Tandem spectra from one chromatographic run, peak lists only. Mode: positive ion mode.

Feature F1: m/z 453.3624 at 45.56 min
strong (>30%): 435.3335
medium (5-30%): 209.1651 210.1491 226.1917 336.2285 434.3496
weak (<5%): 210.1685 227.1757 228.1596 326.2809 335.2445 337.2318 343.3071 417.3231

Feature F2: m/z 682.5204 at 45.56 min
strong (>30%): 682.5213
medium (5-30%): 436.3373 437.3401 663.5089
weak (<5%): 209.1653 210.1685 327.2844 336.2289 337.2323 338.2346 435.3338 453.3642 454.3681 455.3507 554.4550 564.4037 645.4980 664.5121

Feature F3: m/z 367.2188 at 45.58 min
strong (>30%): 358.2135
medium (5-30%): 209.1649 245.1298 349.2085 349.7102 357.2181 357.7091 358.7152
weak (<5%): 236.1246 254.1350 303.1653 303.6685 303.6877 309.6691 317.6844 330.6928 357.1993

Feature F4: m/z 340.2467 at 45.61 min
strong (>30%): 276.7292 331.2558
medium (5-30%): 210.1501 227.1767 228.1607 277.2309 331.7574
weak (<5%): 182.1549 209.1660 211.1533 267.7241 285.2427 322.2506 326.2821

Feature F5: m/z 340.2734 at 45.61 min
strong (>30%): 276.7292 331.2559
medium (5-30%): 210.1501 227.1768 228.1607 277.2309 331.7574
weak (<5%): 182.1549 209.1659 211.1534 267.7241 322.2508 326.2821

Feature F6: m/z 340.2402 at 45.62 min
strong (>30%): 276.7293 331.2559
medium (5-30%): 210.1501 227.1768 228.1607 277.2310 331.7575
weak (<5%): 209.1662 211.1534 267.7241 322.2509 326.2816

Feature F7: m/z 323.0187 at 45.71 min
strong (>30%): 323.0185
medium (5-30%): 251.0339 295.0237 304.0242
weak (<5%): 209.1649 210.1488 223.0388 226.1916 258.7174 268.2147 268.7162 272.6966 305.0276 305.2224 308.2694

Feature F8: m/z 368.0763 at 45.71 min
strong (>30%): 350.0660 358.2137 358.7153
medium (5-30%): 209.1649 245.1299 349.2086 349.7102 359.2146
weak (<5%): 210.1682 236.1244 254.1350 303.6877 322.0348 350.2101 368.0766

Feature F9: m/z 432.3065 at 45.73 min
strong (>30%): 320.9192 322.9161 387.0903 414.0797
medium (5-30%): 208.9532 210.9503 352.2383 366.7151 386.0873 387.1371 396.0498 409.7160 410.2166 415.0651 423.2239 423.7271 423.8052
weak (<5%): 409.2702

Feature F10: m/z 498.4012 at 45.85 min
strong (>30%): 337.2121 467.2943 481.3015 481.3374
medium (5-30%): 210.1489 255.1700 338.2159 354.2383 355.2228 370.2420 371.2644 382.2330 471.3749 482.2849 482.3150 482.3430 489.8537 490.1663

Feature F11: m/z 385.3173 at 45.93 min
strong (>30%): 368.0765
medium (5-30%): 234.1775 334.7276 335.2292 353.2070 366.7150 367.0926 367.2186 368.2536
weak (<5%): 193.1383 226.1425 240.1609 314.7138 350.0664 357.7114 358.2104 368.2161 375.7605

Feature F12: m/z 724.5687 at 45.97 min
strong (>30%): 707.4687
medium (5-30%): 337.2117 354.2389 453.3397 454.2912 498.3662 580.4053 581.3903 594.3865 608.4020 611.4857 680.4589 681.4911 689.4588
weak (<5%): 382.2318 481.3365 563.3771 679.5091

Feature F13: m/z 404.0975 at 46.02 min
strong (>30%): 386.2375 395.2772
medium (5-30%): 210.1484 300.8181 331.7460 337.2113 340.2573 359.0597 371.2455 385.0814 385.2322 386.0695 386.0861 386.1148 394.6927 394.7825 395.1938 395.7782

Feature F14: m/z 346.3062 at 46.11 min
strong (>30%): 267.8665 267.9367 282.7095 328.2313 337.2359 337.7256
medium (5-30%): 215.1471 227.1750 247.8772 248.8852 265.8448 265.8687 266.8521 282.1937 283.1541 304.7048 323.7309 328.1967

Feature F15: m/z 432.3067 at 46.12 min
strong (>30%): 320.9192 322.9162 388.0923
medium (5-30%): 161.1324 208.9533 209.1648 210.9501 288.1960 305.2224 306.2069 334.2126 336.2281 387.0904 397.0516 415.0797 415.2595 415.3074 423.8073

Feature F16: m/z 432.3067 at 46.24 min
strong (>30%): 387.0907 414.0796
medium (5-30%): 208.9535 318.9226 320.9193 321.9221 322.9162 386.0875 396.0506 415.0683
weak (<5%): 210.9500 285.8711 333.2013 336.2173 388.0872 409.7159 414.1482 423.8077

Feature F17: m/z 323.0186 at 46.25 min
strong (>30%): 304.0241 323.0186
medium (5-30%): 251.0340 295.0237
weak (<5%): 175.0023 223.0389 305.0275 305.2223

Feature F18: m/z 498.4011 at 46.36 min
strong (>30%): 481.3379 482.3218
medium (5-30%): 244.2018 256.1541 336.2278 337.2117 354.2382 355.2223 372.2853 481.3028
weak (<5%): 210.1486 255.1699 355.2581 371.2650 372.2484 382.2335 464.3117 471.3526

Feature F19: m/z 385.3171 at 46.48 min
strong (>30%): 368.0767
medium (5-30%): 234.1778 334.7277 335.2297 353.2072 366.7154 367.0924 367.2206 368.2545
weak (<5%): 240.1600 241.1545 258.1810 350.0666 367.0648 367.2393 368.2167 375.7625 376.2719

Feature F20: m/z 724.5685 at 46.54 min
strong (>30%): 707.4686
medium (5-30%): 337.2110 354.2390 453.3441 498.3636 580.4059 581.3909 608.4031 680.4587 681.4927 689.4574
weak (<5%): 371.3001 467.3250 471.3551 529.7206 563.3821 611.4912 690.4360

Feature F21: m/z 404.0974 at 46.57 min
strong (>30%): 395.2777
medium (5-30%): 331.7460 337.2121 340.2595 394.7862 395.7794
weak (<5%): 210.1488 227.1754 228.1596 331.2542 332.2476 338.7354 340.7504 385.2327 386.0703 386.2368

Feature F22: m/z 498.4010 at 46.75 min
strong (>30%): 453.3450 481.3405
medium (5-30%): 244.2035 337.2134 354.2397 355.2240 371.3032 383.2393 470.3718 480.3079 480.3550
weak (<5%): 247.2362 255.1716 259.2853 351.3042 387.2094 404.3185 454.3202

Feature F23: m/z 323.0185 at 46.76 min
strong (>30%): 304.0241 323.0186
medium (5-30%): 251.0340 295.0238 305.0276
weak (<5%): 175.0024 223.0388 305.2224

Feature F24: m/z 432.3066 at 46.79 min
strong (>30%): 387.0906 414.0797
medium (5-30%): 208.9538 210.9503 320.9191 321.9227 322.9161 386.0865 396.0507 415.0648
weak (<5%): 120.0238 318.9225 319.9242 332.1978 387.1400 414.1497 414.2706 414.8739

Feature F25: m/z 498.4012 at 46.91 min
strong (>30%): 481.3020 481.3379 482.3198
medium (5-30%): 255.1706 337.2119 354.2387 355.2363 371.2656 372.2496 382.2335 391.7435 453.3436 454.3461 482.2850 482.3457
weak (<5%): 244.2016 372.2855 471.3513

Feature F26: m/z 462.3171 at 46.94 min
strong (>30%): 395.2773 403.7913 404.2812 452.8100 453.3261 453.8165 454.3190
medium (5-30%): 331.7462 337.2112 340.2586 340.7499 355.2243 390.2854 395.7795 398.7995 404.7846 444.8127 453.3026

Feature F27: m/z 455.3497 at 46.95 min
strong (>30%): 436.3363 455.3495
medium (5-30%): 209.1650 210.1682 226.1914 227.1949 336.2282 337.2316 418.3259
weak (<5%): 210.1489 211.1522 228.1593 229.1628 326.2804 327.2838 344.3103 437.3392

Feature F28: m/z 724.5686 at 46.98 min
strong (>30%): 706.4927
medium (5-30%): 280.9187 309.3856 334.9186 382.9050 485.5631 524.1192 568.5746 581.3922 645.9020 651.4024 677.4987 678.5013 679.4124 706.5463 715.3898 720.7590 724.5756

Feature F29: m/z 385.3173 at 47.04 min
strong (>30%): 368.0766
medium (5-30%): 254.1752 334.7276 353.2072 367.0925 367.2209 368.2541
weak (<5%): 226.1439 234.1777 240.1597 241.1544 242.1391 255.1704 258.1810 335.2291 350.0660 368.2171 376.2708

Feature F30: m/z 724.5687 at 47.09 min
strong (>30%): 707.5059
medium (5-30%): 371.3013 453.3430 471.3533 481.3380 563.3798 581.3902 689.4955 697.5213
weak (<5%): 255.1700 337.2118 354.2748 454.3271 480.3535 579.4586 580.4402 597.4689 679.5099

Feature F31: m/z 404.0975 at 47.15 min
strong (>30%): 395.2778
medium (5-30%): 331.7458 337.2122 338.7359 340.2592 359.0592 360.0503 371.2444 385.0817 386.0690 386.0845 386.2361 394.7870 395.7797
weak (<5%): 210.1487 385.2333 394.6958 395.1930

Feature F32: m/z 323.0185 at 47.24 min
strong (>30%): 323.0186
medium (5-30%): 251.0339 295.0237 305.0276
weak (<5%): 223.0390

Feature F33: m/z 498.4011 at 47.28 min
strong (>30%): 453.3455 481.3401
medium (5-30%): 255.1710 354.2389 371.3041 470.3711 480.3548 489.3375 489.8295 490.3302
weak (<5%): 141.1506 193.7757 299.9297 361.9862 370.9651 375.9157 479.2496 489.7897

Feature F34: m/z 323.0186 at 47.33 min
strong (>30%): 304.0240 323.0185
medium (5-30%): 251.0339 295.0237 305.0275
weak (<5%): 175.0022 223.0389 305.2224

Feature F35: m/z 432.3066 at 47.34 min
strong (>30%): 387.0905 414.0798
medium (5-30%): 320.9195 322.9161 386.0872 396.0506
weak (<5%): 208.9526 210.9504 225.8097 318.9235 321.9233 349.7029 351.2130 397.0557 414.1502 414.8757 415.0665 423.8064

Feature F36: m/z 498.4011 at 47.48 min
strong (>30%): 481.3376 482.3200
medium (5-30%): 255.1699 302.2071 337.2117 354.2383 355.2226 355.2585 372.2485 372.2852 382.2336 391.7426 412.2440 481.3023 482.2858 482.3451 489.8354
weak (<5%): 371.2661

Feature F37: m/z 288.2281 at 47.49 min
strong (>30%): 243.1424 256.1538 270.1702
medium (5-30%): 114.0915 128.9465 147.1015 166.9720 177.0681 178.0709 199.1525 225.1597 233.8749 238.1436 242.1397 243.1712 256.1742 270.1537 270.7766

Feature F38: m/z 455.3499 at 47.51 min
strong (>30%): 436.3363 455.3495
medium (5-30%): 209.1650 210.1683 226.1915 227.1949 336.2283 337.2317 418.3259
weak (<5%): 210.1489 211.1522 229.1628 326.2809 327.2839 344.3104 437.3394

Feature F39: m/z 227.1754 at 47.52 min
strong (>30%): 210.1683
medium (5-30%): 164.1459
weak (<5%): 63.0230 65.9394 73.1024 79.9747 98.8793 100.1121 105.9352 124.0575 157.1203 158.9857 168.1086 182.8338 183.0080 192.0369 192.8298 213.9735

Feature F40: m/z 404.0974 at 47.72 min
strong (>30%): 339.7435 395.2780
medium (5-30%): 331.7452 337.2119 359.0591 371.2447 385.0823 385.2335 386.0687 386.2371 386.2810 386.9367 394.6938 394.7863 395.1935 395.7797
weak (<5%): 210.1485 226.1442

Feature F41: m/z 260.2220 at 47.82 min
strong (>30%): 242.1388 243.1422
medium (5-30%): 114.0914 115.0947 210.1684 224.1282 228.1595 242.1583
weak (<5%): 100.0757 128.0708 129.0743 162.1281 215.1469 225.1315 228.1236 228.1793 242.1718 242.1817

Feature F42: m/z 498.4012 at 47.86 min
strong (>30%): 453.3437 481.3382
medium (5-30%): 244.2020 354.2381 470.3715 480.3539
weak (<5%): 159.8632 198.9480 255.1683 271.8818 366.0320 370.8388 391.7433 392.0089 446.8102 455.0000 480.0725 480.3060

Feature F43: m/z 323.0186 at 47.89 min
strong (>30%): 304.0240 323.0185
medium (5-30%): 251.0339 295.0237 305.0275
weak (<5%): 175.0023 223.0388 305.2224

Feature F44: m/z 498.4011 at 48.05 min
strong (>30%): 337.2118 481.3020 481.3375
medium (5-30%): 244.2012 255.1700 272.1956 354.2382 355.2219 371.2652 372.2501 382.2331 391.7425 454.2903 454.3458 482.2857 482.3149 482.3429
weak (<5%): 471.3492

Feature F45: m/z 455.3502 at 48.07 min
strong (>30%): 436.3362 455.3493
medium (5-30%): 209.1650 210.1489 210.1682 211.1522 226.1914 227.1949 336.2283 337.2316 418.3260 437.3392
weak (<5%): 228.1593 229.1627 326.2804 327.2816 344.3101

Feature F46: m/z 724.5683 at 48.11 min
strong (>30%): 523.1160 524.1194
medium (5-30%): 505.1057 506.1094 631.1581 701.4337 701.9338 706.2057
weak (<5%): 203.9222 244.2135 337.2097 423.3259 548.9249 678.5002 679.4124 706.4636 707.5086 707.9110

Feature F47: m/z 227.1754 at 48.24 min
strong (>30%): 210.1683
medium (5-30%): 100.1120 164.1457
weak (<5%): 50.9659 58.0106 58.0645 59.9450 65.8935 85.0731 92.0901 98.0110 101.1152 110.9494 140.0004 176.0597 197.9560 217.0863

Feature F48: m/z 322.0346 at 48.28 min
strong (>30%): 304.0240
medium (5-30%): 322.0346
weak (<5%): 175.0023 295.0236 303.0401

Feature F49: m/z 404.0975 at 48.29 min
strong (>30%): 359.0593 386.0713 386.0842 386.2371 395.2776
medium (5-30%): 331.7449 337.2116 338.7354 348.0487 371.2444 372.2469 385.0819 385.2337 394.2715 394.6937 394.7861 395.1922 395.7798

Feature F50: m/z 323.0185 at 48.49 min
strong (>30%): 304.0241 323.0185
medium (5-30%): 251.0339 295.0237 305.0275
weak (<5%): 175.0023 223.0390 305.2223

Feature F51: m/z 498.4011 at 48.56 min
strong (>30%): 337.2119 481.3018 481.3380
medium (5-30%): 242.1528 255.1703 354.2385 355.2228 369.2172 371.2640 372.2488 382.2337 391.7429 454.3477 471.3528 482.2840 482.3192 482.3436
weak (<5%): 392.2436

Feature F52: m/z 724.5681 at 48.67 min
strong (>30%): 523.1137 524.1176
medium (5-30%): 337.2045 385.2698 423.3222 481.3412 505.1049 506.1073 608.4112 609.4103 670.0563 679.4116 701.4291 706.2003 706.4322 712.3390 716.5379 720.8927

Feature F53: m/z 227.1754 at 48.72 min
strong (>30%): 210.1683
medium (5-30%): 164.1453
weak (<5%): 56.9732 66.0640 72.0339 86.0319 87.9505 100.1119 101.1155 110.0364 117.1383 117.9953 120.0236 157.0435 160.1337 183.1432 193.1477 193.2423

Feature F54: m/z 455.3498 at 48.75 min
strong (>30%): 436.3362 455.3494
medium (5-30%): 209.1649 210.1682 226.1914 227.1948 336.2282 337.2316 418.3259 437.3394
weak (<5%): 210.1489 211.1522 228.1594 229.1627 326.2805 327.2838 344.3102

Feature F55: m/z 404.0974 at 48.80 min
strong (>30%): 386.0674 394.7859 395.2762
medium (5-30%): 210.1488 331.2540 331.7453 337.2132 339.7421 346.7325 348.0497 359.0593 371.2444 372.2470 385.0818 386.2360 395.7797
weak (<5%): 336.2290 386.2812

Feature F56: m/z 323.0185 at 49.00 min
strong (>30%): 304.0241 323.0185
medium (5-30%): 251.0339 295.0237
weak (<5%): 175.0023 196.1332 223.0388 305.0276 305.2223

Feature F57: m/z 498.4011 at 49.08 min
strong (>30%): 337.2119 481.3017 481.3378
medium (5-30%): 255.1703 354.2385 355.2225 371.2656 372.2487 382.2336 391.7429 392.2443 453.3068 454.2907 454.3452 482.2848 482.3162 482.3428
weak (<5%): 272.1963

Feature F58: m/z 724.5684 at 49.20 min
strong (>30%): 523.1152 524.1177 609.4059 706.4948
medium (5-30%): 505.1046 506.1073 608.4039 631.1513 678.4993 679.4135 701.4315 706.2036
weak (<5%): 335.9624 445.0680 449.4620 541.5924 609.2885 661.4660

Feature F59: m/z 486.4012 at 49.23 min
strong (>30%): 337.2122 355.2232 468.3054 469.3102
medium (5-30%): 210.1488 244.2019 245.1860 259.2018 338.2155 354.2391 356.2261 359.2740 369.2385 450.3161 454.2911 454.3276
weak (<5%): 358.2698 450.2951

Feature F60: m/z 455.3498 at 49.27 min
strong (>30%): 436.3362 455.3496
medium (5-30%): 209.1650 210.1683 226.1914 336.2283 337.2317 418.3260
weak (<5%): 210.1489 211.1523 227.1949 327.2836 344.3106 437.3394

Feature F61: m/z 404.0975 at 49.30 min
strong (>30%): 386.0664 395.2778
medium (5-30%): 331.7460 337.2124 340.2586 340.7512 359.0593 371.2445 372.2466 385.0818 386.2358 394.7868 395.7789
weak (<5%): 331.2542 339.7444 346.7338 360.0509 395.1926

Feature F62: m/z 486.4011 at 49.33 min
strong (>30%): 338.2160 356.2268 469.3088 470.3124
medium (5-30%): 337.2122 339.2193 355.2234 357.2279 370.2426 451.2961 455.2962 459.0994 469.1047
weak (<5%): 240.1701 260.2033 354.2400 442.3063 455.3337

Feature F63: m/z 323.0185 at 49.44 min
strong (>30%): 323.0186
medium (5-30%): 251.0340 295.0237
weak (<5%): 223.0389 305.0276

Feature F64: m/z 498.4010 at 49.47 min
strong (>30%): 453.3452 481.3405
medium (5-30%): 244.2021 337.2152 354.2415 369.2380 371.3002 391.7452 470.3726 480.3088 480.3565
weak (<5%): 177.1332 223.9205 228.1133 229.8607 276.2303 352.7991 436.9269

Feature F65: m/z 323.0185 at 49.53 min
strong (>30%): 304.0241 323.0186
medium (5-30%): 251.0339 295.0238 305.0276
weak (<5%): 175.0023 196.1334 223.0388 305.2223

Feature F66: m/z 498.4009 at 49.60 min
strong (>30%): 337.2115 481.3020 481.3377 481.3747
medium (5-30%): 255.1700 314.2804 354.2381 355.2227 369.2168 371.2650 382.2332 391.7433 392.2453 424.3155 454.2924 482.2829 482.3153 482.3426

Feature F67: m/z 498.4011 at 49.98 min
strong (>30%): 453.3452 481.3411
medium (5-30%): 255.1704 337.2097 354.2406 371.3029 480.3078 480.3548
weak (<5%): 355.0768 355.2290 383.2396 383.6941 391.7443 454.3134 466.2984 470.0407 470.3731 478.7910

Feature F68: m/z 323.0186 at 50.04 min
strong (>30%): 304.0241 323.0186
medium (5-30%): 251.0339 295.0238 305.0276
weak (<5%): 175.0023 196.1331 223.0389 305.1860 305.2223 306.1898

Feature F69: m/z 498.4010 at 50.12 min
strong (>30%): 424.3174 481.3389
medium (5-30%): 256.2021 302.2077 314.2803 337.2123 354.2391 355.2232 369.2180 382.2339 391.7439 412.2445 481.3032 482.2853 482.3433
weak (<5%): 255.1705 272.1969 489.8278

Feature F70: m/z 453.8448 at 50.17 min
strong (>30%): 435.3354
medium (5-30%): 209.1661 226.1926 336.2299 389.8140 444.3406 453.8474
weak (<5%): 210.1500 326.2819 337.2141 340.2612 343.3087 417.3249 444.8423

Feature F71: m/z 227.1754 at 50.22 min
strong (>30%): 210.1683
medium (5-30%): 164.1459 210.1482
weak (<5%): 58.0647 73.9293 83.0351 105.9204 131.9372 133.1446 140.1708 159.2018 160.9090 200.0705 227.1743

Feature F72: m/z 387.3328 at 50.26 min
strong (>30%): 337.2122 355.2228 369.2382
weak (<5%): 210.1489 227.1755 228.1595 242.1751 259.2017 369.0804

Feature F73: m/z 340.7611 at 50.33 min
strong (>30%): 210.1489 276.7277 331.2541
medium (5-30%): 227.1755 228.1594 277.2295 323.2329 331.7556
weak (<5%): 182.1541 209.1650 211.1523 267.7227 285.2410 312.2647 322.0347 322.2489 326.2803

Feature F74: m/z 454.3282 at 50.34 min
strong (>30%): 435.3330 436.3365
medium (5-30%): 209.1649 210.1489 226.1914 336.2280 444.8398
weak (<5%): 210.1682 228.1594 326.2802 335.2442 337.2124 337.2313 343.3066 389.8112 390.3134 417.3224 444.3382

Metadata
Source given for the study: environmental samples
Mass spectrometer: LTQ Orbitrap Velos Pro
Setting: Alex Branch stream
Treatment: DBNPA biocide
Health: hydraulic fracturing impacted
Time: day 0
Material: stream water
Microcosm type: abiotic
Study: The impacts of the biocide 2-2-dibromo-3-nitrilopropionamide on microbial community structure and degradation potential in streams impacted by hydraulic fracturing activity
MassIVE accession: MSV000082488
